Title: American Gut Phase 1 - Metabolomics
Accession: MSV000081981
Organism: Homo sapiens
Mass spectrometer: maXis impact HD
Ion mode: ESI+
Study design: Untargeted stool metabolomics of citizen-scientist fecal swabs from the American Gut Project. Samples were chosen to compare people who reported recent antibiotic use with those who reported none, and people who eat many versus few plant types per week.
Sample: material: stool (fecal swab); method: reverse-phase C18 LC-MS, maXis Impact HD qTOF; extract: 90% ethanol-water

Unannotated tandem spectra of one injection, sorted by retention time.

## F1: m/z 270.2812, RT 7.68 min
85.0993	15
111.1125	17
123.1134	16
209.1094	17
253.2583	13
270.2791	1000

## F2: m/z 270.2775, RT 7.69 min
85.1023	26
99.1202	12
123.1115	18
147.1172	39
270.2800	1000

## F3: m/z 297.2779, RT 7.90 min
87.0447	107
95.0870	104
131.0842	89
149.1316	98
213.0560	95
221.1931	73
223.1496	113
245.2264	98
256.2063	70
256.2602	1000
257.2730	55
277.2130	58
279.9018	116
294.0509	49
297.2787	193

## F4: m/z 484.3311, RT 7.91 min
81.0709	46
97.1019	80
133.0890	74
159.1230	31
171.1392	107
173.1524	58
188.1022	135
199.0742	35
228.2007	40
267.2692	74
311.2953	1000
312.2967	255
313.3008	107
353.2167	49
378.2286	30
443.2545	32
481.2602	40
481.3576	44

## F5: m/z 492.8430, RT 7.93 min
83.0849	25
89.0606	172
133.0858	148
143.1054	24
155.1027	27
171.1399	52
177.1120	99
221.1403	38
267.2654	35
297.2772	83
298.2826	41
311.2934	1000
312.2983	134
313.3004	30

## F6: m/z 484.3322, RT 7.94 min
85.0997	52
89.0614	59
95.0866	34
123.1153	21
133.0856	94
144.0774	38
166.0892	79
177.1113	50
188.1051	36
267.2674	61
311.2934	1000
312.2982	132
313.3000	20
351.2022	24

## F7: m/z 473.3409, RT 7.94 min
80.0533	21
83.0857	23
87.0452	26
89.0594	182
102.0671	23
109.1020	31
133.0867	259
177.1112	166
178.1142	38
199.1215	21
199.1680	24
221.1407	37
227.1995	40
265.1686	30
267.2707	63
311.2950	1000
312.2993	185
313.3003	33

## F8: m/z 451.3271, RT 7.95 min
87.0439	50
89.0590	136
133.0865	370
171.1365	168
177.1164	79
183.1736	48
184.1780	62
227.1975	154
267.2734	100
268.2730	48
310.1971	40
311.2938	1000
312.2685	52
312.2970	123
318.2069	57
353.1537	43
353.2248	46
416.2694	44

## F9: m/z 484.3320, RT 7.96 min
85.0996	28
89.0602	102
95.0858	50
97.1000	37
99.1184	38
133.0849	58
137.1331	51
166.0904	63
173.1526	55
188.1048	31
210.1158	41
232.1296	31
267.2665	43
268.2729	27
311.2937	1000
312.2978	210
464.3962	51
481.3459	33

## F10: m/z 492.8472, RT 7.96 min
81.0728	22
85.0996	28
87.0423	26
89.0593	183
95.0890	44
97.1037	38
133.0868	193
134.0915	22
155.0997	44
177.1105	149
188.1023	35
199.1258	47
199.1725	26
221.1447	35
254.1418	26
309.1905	23
311.2937	1000
312.2990	200

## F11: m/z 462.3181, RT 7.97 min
95.0872	103
107.0711	51
109.0630	51
133.0847	210
151.0962	101
188.1047	93
210.1170	123
227.2018	54
247.1736	54
249.2584	73
255.2353	51
267.2692	122
283.2638	106
311.2936	1000
312.2986	177
313.3072	125
357.3326	65
375.3289	52

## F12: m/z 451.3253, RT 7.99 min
80.0532	59
81.0706	39
85.1013	64
89.0602	227
98.1019	44
98.9841	59
102.0681	66
133.0866	410
147.0905	44
171.1401	37
177.1119	80
267.2739	80
310.9525	44
311.2942	1000
312.2986	162
313.2996	43
327.1862	40
371.2284	36

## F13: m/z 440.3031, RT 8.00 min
84.0887	117
87.0410	160
89.0619	268
97.1021	277
100.1182	164
123.1155	258
133.0845	314
141.1673	155
144.0779	160
177.1102	178
178.1153	146
212.0104	122
232.1301	146
253.1890	150
311.2960	1000
312.2932	324
381.1157	136
438.5051	357

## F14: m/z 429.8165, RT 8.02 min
88.0495	43
120.0779	43
121.1042	43
131.0912	42
133.0826	52
166.0511	46
166.0882	152
168.1083	53
171.1447	48
191.1048	40
221.1418	73
222.1493	47
227.2045	42
267.2692	57
311.2943	1000
312.2991	210
387.7363	42
427.3114	76

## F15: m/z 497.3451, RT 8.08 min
95.0844	35
98.9871	15
103.0427	20
111.1213	24
117.0899	19
123.1160	20
171.1425	15
187.0671	22
209.1906	21
309.2769	36
311.2957	182
312.2959	20
395.0723	15
467.8026	15
478.4369	20
494.5699	110
495.5665	36
497.3477	1000

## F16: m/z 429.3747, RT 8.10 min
111.1138	37
119.0825	27
126.1401	37
137.0974	33
163.0782	35
165.0915	1000
166.0529	30
166.0945	103
179.1084	66
180.1092	30
191.0927	33
205.1189	70
283.2627	33
311.2945	962
312.2983	62
327.7393	30
427.2764	27
429.3761	38

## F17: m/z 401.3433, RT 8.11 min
83.0870	168
95.0844	87
111.1156	102
125.1320	105
137.1359	117
157.1000	93
161.0955	90
205.2003	75
230.2249	84
257.2155	75
311.2946	126
323.2756	177
351.3054	81
359.2921	78
383.3344	153
399.2508	90
399.3085	90
401.3389	1000

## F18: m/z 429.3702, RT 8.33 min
99.1178	87
163.1107	129
165.0908	829
177.0920	79
178.1752	82
180.9852	122
187.1468	134
191.1094	74
205.1222	131
237.1600	77
260.7311	92
393.3505	99
397.3470	74
411.3686	241
427.2587	156
427.3032	365
427.3700	146
429.3716	1000

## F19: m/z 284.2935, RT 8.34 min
89.0590	1000
97.0636	1000
107.0726	838
243.2975	486
281.3059	568
282.2835	838

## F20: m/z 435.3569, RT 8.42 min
81.0705	32
98.9840	1000
99.0744	39
103.0327	30
109.1015	37
116.9962	83
117.0889	29
174.0996	32
195.9935	28
199.9943	42
255.1514	34
267.1569	38
291.2147	30
292.2986	40
296.3084	44
307.2326	40
371.3701	68
433.2995	112

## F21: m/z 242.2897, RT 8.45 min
83.0874	213
85.1023	1000
89.0503	270
140.1403	238
171.1201	238
231.8832	147

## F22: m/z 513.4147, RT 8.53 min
81.0705	11
117.0922	24
175.1319	13
177.1151	12
493.4121	11
511.3614	490
513.4124	1000

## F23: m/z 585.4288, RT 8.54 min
81.0714	43
105.0718	25
121.0993	30
123.1183	25
133.0878	37
199.1340	81
227.2017	55
231.1986	30
283.2619	216
313.3041	39
345.3542	88
346.3285	27
465.3879	51
582.3591	33
582.4072	117
582.9058	131
583.4203	159
585.4321	1000

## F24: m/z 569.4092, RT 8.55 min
81.0327	110
115.1103	173
116.1167	45
117.0925	151
118.0937	52
142.0780	40
173.1338	70
173.1541	145
175.1295	87
185.1343	39
223.1769	38
227.1982	40
289.2323	43
311.2934	60
512.3998	43
566.4059	61
567.4170	58
569.4012	1000

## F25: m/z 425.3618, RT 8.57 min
86.0959	76
97.0651	46
110.1055	41
117.0914	36
119.0835	50
121.1063	36
135.1182	47
144.1034	42
151.1123	37
183.1146	42
189.1329	50
231.1392	57
253.1971	46
303.1918	36
315.2279	39
368.3466	46
379.3059	52
425.3594	1000

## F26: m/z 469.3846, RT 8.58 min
151.0827	22
173.1011	19
196.1239	17
205.1876	20
214.2475	15
228.1985	17
236.2392	16
239.1602	28
270.2494	35
271.2423	48
312.2975	20
356.2617	18
368.3525	47
451.1532	21
466.5324	99
467.3335	183
467.5376	108
469.3858	1000

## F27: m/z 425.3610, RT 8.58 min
95.0870	34
120.0789	34
123.0779	34
132.0935	40
138.1272	36
173.0953	36
191.1801	40
233.1174	45
263.2365	49
275.2765	46
311.2971	34
313.0225	55
339.3230	57
393.3459	36
411.3645	40
423.3057	121
423.3758	36
425.3588	1000

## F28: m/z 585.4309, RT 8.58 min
86.0598	35
117.0903	42
133.0852	50
137.1304	36
157.0990	35
199.1682	40
227.1998	409
228.2062	55
229.1503	46
311.2957	45
405.3819	35
465.4024	30
525.4068	50
582.4127	162
582.9136	67
583.4191	176
583.4584	70
585.4321	1000

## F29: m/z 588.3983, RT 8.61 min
87.0449	88
89.0606	49
95.0853	94
131.0659	58
171.1341	53
175.1331	44
199.1336	120
199.1698	129
227.2000	1000
228.2032	193
255.2343	85
309.2747	69
311.2948	79
345.3472	45
405.3656	43
585.4307	482
585.9147	86
586.4315	244

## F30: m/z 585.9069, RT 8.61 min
95.0838	61
121.0983	47
133.0850	45
133.0999	51
183.1873	37
199.1700	52
227.2003	1000
228.2015	73
255.2266	98
283.2665	37
309.2783	44
345.3528	120
466.3987	56
577.3972	61
582.4083	103
582.8889	54
583.4060	85
585.9071	169

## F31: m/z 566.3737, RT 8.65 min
87.0422	48
89.0588	95
165.0902	94
166.0919	46
199.1724	60
227.2008	1000
228.2033	127
255.2293	105
282.2797	81
309.2756	57
310.3123	77
311.3006	110
312.2998	52
563.4868	49
563.8550	44
564.3940	93
564.4973	43
566.3709	501

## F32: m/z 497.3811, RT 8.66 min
84.0877	33
98.1047	30
98.9851	45
121.1042	81
125.0055	31
139.1457	36
166.1337	35
191.1442	41
199.1457	31
201.1614	44
337.2458	40
433.2371	38
463.4588	40
494.4927	39
494.5201	40
494.5639	406
495.5700	261
497.3813	1000

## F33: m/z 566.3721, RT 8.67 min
85.1011	34
89.0602	74
123.1162	34
137.0460	48
165.0923	137
199.1360	39
199.1658	68
227.2003	715
228.2037	59
255.2304	32
282.2798	70
301.1990	55
311.2923	128
323.2102	35
563.8966	69
564.3995	122
564.4596	36
566.3723	1000

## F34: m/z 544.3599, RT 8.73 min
90.0555	61
117.0873	94
158.1160	55
165.0932	197
186.1279	74
227.1969	209
228.2025	74
229.2131	57
271.2194	78
283.2616	68
301.2047	59
311.2963	133
312.2971	66
541.4106	117
541.8669	70
542.4763	78
542.5564	72
544.3614	1000

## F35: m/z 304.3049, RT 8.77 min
80.0489	1000
151.8704	184
158.1059	207
171.8568	144
284.3053	109
285.8078	115

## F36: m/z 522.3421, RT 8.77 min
85.1027	116
133.0878	160
146.0910	97
171.1340	169
173.1562	113
183.1766	125
203.1824	132
227.1988	448
283.2656	263
363.3730	100
420.2732	129
462.3533	147
463.3629	103
519.3394	135
519.4175	103
520.2886	110
520.5753	110
522.3473	1000

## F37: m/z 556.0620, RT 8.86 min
81.0286	75
87.0426	66
113.0609	88
117.0890	298
121.0995	61
165.0914	273
175.1362	147
186.1218	91
195.2117	91
203.1317	71
221.1600	73
227.1967	131
233.1766	94
262.1989	73
429.3703	78
447.2860	101
553.4078	1000
554.4129	429

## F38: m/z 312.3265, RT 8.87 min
205.8861	75
239.2361	69
271.1530	96
310.3106	111
312.3298	1000

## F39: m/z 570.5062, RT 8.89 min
81.0739	156
83.0854	116
165.0986	111
215.0432	105
255.2171	116
262.2491	304
280.2614	216
298.2803	156
299.9154	108
312.2615	114
552.5021	722
553.4946	236
554.5021	139
567.3059	145
567.4422	134
568.4019	111
568.5757	173
570.5120	1000

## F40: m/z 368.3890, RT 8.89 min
123.1170	79
147.0549	67
154.1008	79
157.1015	79
205.1586	82
215.1402	106
256.2564	143
258.2664	73
366.3508	55
368.3904	1000

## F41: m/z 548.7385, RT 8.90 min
99.0785	269
111.0993	121
117.0918	1000
146.1114	551
157.1214	197
165.0896	397
175.1330	711
177.1676	105
179.0875	102
206.1231	105
233.1652	164
255.2321	108
292.2197	105
311.2941	157
389.3424	115
466.3447	105
472.3971	111
479.3280	164

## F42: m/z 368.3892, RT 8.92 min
96.0890	60
118.0982	93
123.1200	87
144.1170	117
157.1021	96
184.1677	78
196.1777	99
210.1534	99
255.8650	57
259.9843	99
284.2948	69
296.2962	66
309.2719	111
325.3614	63
366.3008	69
366.3663	105
366.3963	69
368.3853	1000

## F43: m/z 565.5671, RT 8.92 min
159.1004	75
216.1418	130
227.8087	69
263.2296	67
281.2995	93
282.2808	1000
283.2816	172
284.2893	69
299.3027	150
310.3079	659
311.3068	268
351.2295	116
562.3193	116
562.3875	91
562.4944	116
563.3647	101
563.4774	71
565.5604	722

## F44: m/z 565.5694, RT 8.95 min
117.0903	59
165.0903	113
175.1360	33
281.2993	65
282.2784	642
283.2792	171
299.3066	140
300.3097	34
309.3282	138
310.3107	506
311.2928	58
311.3157	54
327.3361	196
328.3348	33
353.3456	33
562.4731	61
563.3779	35
565.5688	1000

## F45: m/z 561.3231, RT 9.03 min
123.1152	79
124.0907	116
165.0905	587
218.1691	59
237.1876	84
279.2261	171
281.2955	75
282.2800	1000
283.2872	79
310.3110	977
311.3083	66
312.2945	59
327.3271	114
516.4729	61
541.4635	62
558.4532	82
559.3834	173
559.4806	444

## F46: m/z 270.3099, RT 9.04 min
100.9637	1000
151.1506	923

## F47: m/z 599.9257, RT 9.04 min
87.0443	315
101.0953	220
115.0785	190
117.0890	345
167.1407	190
189.1126	244
204.1618	262
221.1374	202
227.2001	673
255.2313	1000
256.2376	310
278.1758	196
324.2011	185
401.3075	190
583.4315	185
596.4435	208
597.4693	476
599.9208	500

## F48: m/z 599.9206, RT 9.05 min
87.0428	271
117.0920	580
121.1006	287
131.0758	420
133.0882	266
145.0828	282
172.1170	245
215.1631	261
227.2036	856
229.2143	255
255.2300	1000
257.2325	223
311.2981	468
349.2481	207
399.2317	213
586.8644	218
597.4299	378
599.9191	489

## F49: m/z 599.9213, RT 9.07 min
81.0332	177
86.0626	106
87.0458	220
89.0606	91
135.1153	129
141.1626	109
151.1563	111
175.1248	123
206.1138	117
227.2026	640
228.2037	277
255.2336	1000
312.3257	140
317.1539	111
407.3116	103
597.4308	160
597.4812	120
599.9200	94

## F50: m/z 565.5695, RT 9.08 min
117.0909	70
175.1326	37
204.1577	18
227.2024	25
255.2333	26
281.2930	83
282.2786	597
283.2815	140
299.3070	102
300.3073	33
309.3254	81
310.3104	650
311.3124	143
327.3355	137
328.3386	28
562.3203	18
562.4837	26
565.5677	1000

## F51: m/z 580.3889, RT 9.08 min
81.0310	89
117.0889	159
133.0880	109
179.1437	120
227.2001	337
244.1673	89
255.2319	363
256.2348	102
277.2174	123
280.2635	93
281.3034	84
283.2667	141
295.2231	162
310.3174	93
457.9128	82
577.9080	107
578.3976	120
580.3864	1000

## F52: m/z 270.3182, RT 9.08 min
85.1017	88
270.3172	1000

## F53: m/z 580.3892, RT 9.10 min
117.0897	151
227.1996	317
228.2051	55
233.1736	56
234.1779	75
255.2326	255
283.2647	56
295.2186	81
296.2366	86
301.1956	52
328.7543	53
546.4999	96
559.4774	59
561.4854	122
577.4930	91
577.9130	141
578.4154	186
580.3881	1000

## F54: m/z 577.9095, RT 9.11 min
81.0307	331
117.0919	1000
175.1302	289
179.1442	231
186.1270	471
215.1463	364
221.1600	223
227.2001	893
233.1724	236
244.1613	376
255.2304	690
277.2161	587
291.2164	380
559.4735	409
561.4964	219
575.3669	525
575.4184	355
577.9145	574

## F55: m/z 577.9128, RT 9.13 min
81.0309	406
115.0782	276
117.0908	1000
175.1355	809
186.1198	425
215.1452	632
227.1999	341
233.1742	234
244.1649	590
255.2333	364
277.2147	510
295.2247	594
295.2733	238
296.2527	310
301.2019	341
310.3151	218
575.4066	406
577.9178	199

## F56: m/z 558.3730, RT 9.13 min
87.0433	240
89.0614	138
124.0852	760
165.0939	483
205.1335	222
227.2022	177
252.2732	135
255.2357	574
262.2509	138
264.2708	1000
282.2792	225
283.2650	231
357.2774	132
542.4918	729
543.4944	252
555.4487	153
556.3637	246
558.3736	811

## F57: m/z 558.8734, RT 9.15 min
87.0427	442
95.0831	195
124.0852	515
165.0922	1000
199.1471	294
227.1990	195
255.2310	234
256.2364	208
262.2515	628
264.2660	658
282.2793	199
317.0930	182
525.4833	216
542.5010	957
556.3833	407
556.4392	286
557.3326	208
558.8774	922

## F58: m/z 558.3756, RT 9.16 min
79.0557	150
98.9841	154
124.0860	333
165.0877	598
227.1958	152
233.1377	100
252.2744	110
255.2299	159
262.2535	108
263.2502	100
264.2678	167
357.2744	100
429.3732	118
515.3156	110
542.4888	319
555.3780	115
556.3826	96
558.3780	1000

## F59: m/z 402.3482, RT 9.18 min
83.0884	48
85.1002	41
136.0446	26
137.0630	129
138.0692	89
150.0923	37
159.0429	34
159.0774	32
177.0915	209
192.1040	29
214.1383	35
255.2311	31
334.1435	37
355.2054	38
400.2351	29
400.3126	34
400.3462	29
402.3515	1000

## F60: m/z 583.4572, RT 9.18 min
81.0290	72
107.0852	37
115.0725	43
117.0916	78
163.1209	37
165.0875	84
186.1234	75
233.1714	64
244.1757	38
264.2568	49
283.2687	58
360.2504	46
523.8562	44
580.3940	43
580.8923	84
581.2666	59
581.4407	679
583.4564	1000

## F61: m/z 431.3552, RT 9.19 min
80.9728	57
81.0690	33
85.1017	42
98.9840	1000
116.9955	38
149.0952	39
161.1317	35
163.1102	62
165.0906	276
166.0954	35
167.0683	51
173.1313	31
176.1188	49
177.0909	60
205.1155	36
321.2713	35
429.2892	82
429.3723	540

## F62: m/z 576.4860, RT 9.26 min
117.0929	50
136.1135	48
159.0041	55
165.0921	76
171.1394	63
199.1713	59
209.0531	75
227.2007	1000
228.2049	190
236.8014	67
256.2340	53
283.2613	115
284.2556	55
367.3507	48
475.3515	154
529.3293	49
574.3726	107
576.4829	254

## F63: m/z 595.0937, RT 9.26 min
81.0304	224
87.0447	242
117.0881	344
146.1114	160
157.1009	187
165.0915	1000
175.1297	322
177.1188	153
215.1512	203
227.1991	331
233.1760	248
244.1575	221
273.1800	187
291.2075	359
309.3334	147
310.3060	184
311.3152	132
429.3658	132

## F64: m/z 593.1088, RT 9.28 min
81.0321	219
115.0753	93
117.0902	1000
146.1108	122
165.0888	171
175.1134	116
175.1316	280
204.1487	118
265.1081	91
273.2004	143
310.3070	149
329.3652	101
331.2289	149
348.2610	86
407.2945	135
429.3673	133
531.3984	114
591.4026	143

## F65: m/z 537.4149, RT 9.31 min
89.0581	117
119.0564	91
198.9010	133
236.2484	91
255.2297	94
256.2668	117
271.1464	100
282.2824	857
283.2874	165
284.2929	74
299.3146	194
478.3337	78
479.3327	168
491.2401	84
517.2661	81
517.4602	74
535.5087	87
537.4115	1000

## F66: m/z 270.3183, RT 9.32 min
104.1000	51
155.1085	47
181.1600	31
200.1076	37
270.3145	1000

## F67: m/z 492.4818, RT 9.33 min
80.9728	203
98.9844	842
135.1182	196
205.0432	190
221.1391	203
224.2378	228
232.9146	152
236.2363	272
237.2399	329
253.2765	165
254.2432	354
255.2447	177
256.2560	165
264.2667	418
267.1715	734
283.1755	177
435.3538	285
492.4803	1000

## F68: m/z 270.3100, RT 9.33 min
85.1044	1000
99.1175	741
175.0586	926

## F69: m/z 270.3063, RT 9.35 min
85.1010	500
117.1124	789
119.0882	684
125.0947	658
195.0739	1000
195.1106	763
268.2566	421

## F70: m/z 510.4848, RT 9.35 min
109.0983	106
133.0865	102
228.2277	109
236.1751	119
236.2377	1000
252.2678	164
253.2750	184
256.2686	164
264.2652	607
282.2766	375
313.2559	154
330.3156	113
463.4733	116
474.4599	201
492.4822	846
493.4830	222
508.5437	689
508.6010	263

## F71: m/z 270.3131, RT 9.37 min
85.1033	78
158.1500	84
170.0714	39
190.0795	57
213.1203	59
225.1627	68
227.1998	59
270.3144	1000

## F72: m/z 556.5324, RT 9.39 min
87.0445	58
123.1211	50
124.0878	73
165.0888	56
252.2673	100
254.2737	49
267.2856	57
268.2647	56
270.2812	119
284.2945	58
288.2905	64
520.5137	170
521.5153	72
522.5145	84
536.5014	89
538.5218	408
539.5237	144
556.5306	1000

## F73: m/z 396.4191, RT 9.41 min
99.0806	51
165.0939	36
170.8790	37
172.1724	112
173.0664	48
174.1718	56
175.1414	41
199.0697	37
201.2064	36
254.2466	36
271.1625	37
301.2705	65
319.2083	56
352.3008	43
363.3075	34
394.3099	36
394.3401	43
396.4244	1000

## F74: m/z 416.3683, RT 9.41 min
119.0827	184
135.0796	135
150.0607	382
151.0733	1000
151.1396	106
152.0842	319
164.0849	198
173.0943	106
177.0812	111
177.1002	135
190.1026	164
191.1144	290
206.1273	179
234.1539	106
347.1114	116
359.2889	126
371.2404	145
414.4379	106
